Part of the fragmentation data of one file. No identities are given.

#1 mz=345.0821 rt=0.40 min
MZ	93.033	137.023
I	640	999

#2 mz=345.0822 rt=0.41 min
MZ	93.033	137.023
I	999	142

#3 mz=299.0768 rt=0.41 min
MZ	93.033	137.023
I	999	69

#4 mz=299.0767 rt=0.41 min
MZ	93.033	137.023
I	513	999

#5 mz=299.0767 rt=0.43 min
MZ	93.033	137.023
I	999	650

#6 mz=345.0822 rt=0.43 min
MZ	93.033	137.023
I	999	159

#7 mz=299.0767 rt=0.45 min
MZ	93.033	137.023
I	999	658

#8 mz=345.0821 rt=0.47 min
MZ	93.033	137.023
I	608	999

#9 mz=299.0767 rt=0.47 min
MZ	93.033	137.023
I	999	623

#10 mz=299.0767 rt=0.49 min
MZ	93.033
I	999

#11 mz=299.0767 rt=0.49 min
MZ	93.033	137.023
I	503	999

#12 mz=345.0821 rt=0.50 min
MZ	93.033	120.976	137.023	206.963	334.928
I	821	54	999	48	57

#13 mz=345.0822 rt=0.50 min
MZ	93.033	137.023	216.786	216.812	295.248
I	146	999	58	135	43

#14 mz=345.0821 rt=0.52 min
MZ	93.033	137.023	181.963	304.300
I	999	85	45	47

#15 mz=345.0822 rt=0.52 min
MZ	76.891	93.033	113.915	137.023	157.120	216.797	216.823	241.197	276.885
I	47	183	48	999	50	257	114	50	52

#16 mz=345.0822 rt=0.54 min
MZ	78.034	93.033	101.113	137.022	227.886
I	87	999	80	110	81

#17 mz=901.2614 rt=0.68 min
MZ	227.035	255.029	283.023	292.791
I	394	999	191	43

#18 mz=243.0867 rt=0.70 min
MZ	106.041	117.069	133.065	135.080	146.960	151.075	174.955	179.070	196.188
I	219	78	78	621	999	67	686	545	63

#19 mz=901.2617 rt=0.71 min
MZ	73.019	88.030	255.030	257.984	283.025	284.033	490.218
I	201	187	390	196	704	999	206

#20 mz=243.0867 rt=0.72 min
MZ	106.041	118.965	129.851	135.080	146.960	178.971	196.090
I	250	74	52	222	999	66	57

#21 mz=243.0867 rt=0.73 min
MZ	56.081	110.846	135.080	146.960	174.955	179.071	188.214
I	58	65	310	999	671	90	69

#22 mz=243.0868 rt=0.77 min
MZ	66.517	90.518	101.506	118.965	146.960	171.636	221.341
I	84	117	108	627	999	98	175

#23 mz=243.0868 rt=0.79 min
MZ	76.953	89.006	146.960	150.866	174.955	218.152
I	49	49	999	56	200	46

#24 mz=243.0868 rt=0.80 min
MZ	83.152	101.779	118.126	118.965	130.300	145.329	146.960	166.560
I	84	90	90	723	118	89	999	93

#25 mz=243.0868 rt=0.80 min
MZ	75.824	79.354	81.507	90.402	144.959	146.960	174.955	218.538
I	60	61	68	59	61	921	999	112

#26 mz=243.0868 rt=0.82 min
MZ	54.033	70.099	115.054	146.960	174.955	182.867
I	70	72	72	849	999	80

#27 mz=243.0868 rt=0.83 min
MZ	146.960	147.169	174.955	178.894
I	999	48	291	49

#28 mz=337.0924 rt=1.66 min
MZ	191.055	216.888	216.913
I	999	40	55

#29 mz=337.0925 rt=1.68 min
MZ	59.056	85.028	87.008	93.033	127.039	132.103	144.970	154.998	161.925	191.055	245.812	302.159	308.347
I	59	520	66	318	68	56	55	54	68	999	63	57	54

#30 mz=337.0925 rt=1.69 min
MZ	191.055	216.904
I	999	85

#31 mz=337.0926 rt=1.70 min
MZ	102.947	191.055
I	49	999

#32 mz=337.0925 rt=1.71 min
MZ	191.055	216.901
I	999	72

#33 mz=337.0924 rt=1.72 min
MZ	191.055
I	999

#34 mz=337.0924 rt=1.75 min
MZ	85.028	87.007	93.033	111.044	119.049	127.038	173.046	191.055
I	522	76	243	48	47	52	51	999

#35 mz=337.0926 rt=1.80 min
MZ	85.028	93.033	191.055
I	260	120	999

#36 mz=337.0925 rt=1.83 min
MZ	191.055
I	999

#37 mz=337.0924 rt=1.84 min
MZ	85.028	87.007	93.033	102.947	127.039	191.055
I	276	42	58	40	45	999

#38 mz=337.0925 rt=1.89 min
MZ	59.013	85.028	87.007	93.033	100.853	111.043	119.049	127.039	174.175	191.055
I	72	569	100	337	52	64	60	59	47	999

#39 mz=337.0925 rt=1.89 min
MZ	191.055	216.912
I	999	48

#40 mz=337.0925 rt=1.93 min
MZ	59.013	67.018	85.028	87.008	93.033	119.050	127.039	187.105	191.055	231.910
I	63	45	516	101	296	48	102	44	999	54

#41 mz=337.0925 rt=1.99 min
MZ	102.947	191.055
I	77	999

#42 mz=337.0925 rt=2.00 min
MZ	85.028	93.033	127.039	191.055
I	244	136	44	999

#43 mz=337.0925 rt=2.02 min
MZ	191.055
I	999

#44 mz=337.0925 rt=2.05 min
MZ	191.055	216.901
I	999	79

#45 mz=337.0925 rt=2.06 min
MZ	191.055
I	999

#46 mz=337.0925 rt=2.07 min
MZ	59.013	59.048	85.028	87.008	87.924	93.033	127.039	191.055	258.162
I	73	59	666	86	67	328	70	999	63

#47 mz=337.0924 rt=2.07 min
MZ	191.055	216.915
I	999	61

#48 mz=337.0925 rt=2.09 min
MZ	54.998	62.024	85.028	87.007	93.033	109.028	127.039	191.055	285.152
I	51	53	418	87	250	60	82	999	61

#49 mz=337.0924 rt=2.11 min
MZ	102.947	191.055
I	81	999

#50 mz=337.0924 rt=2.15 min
MZ	93.033	102.947	191.055
I	41	77	999

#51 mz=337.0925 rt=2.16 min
MZ	85.028	87.007	93.033	102.947	186.857	187.146	191.055	197.989	245.957
I	512	71	220	91	74	67	999	59	65
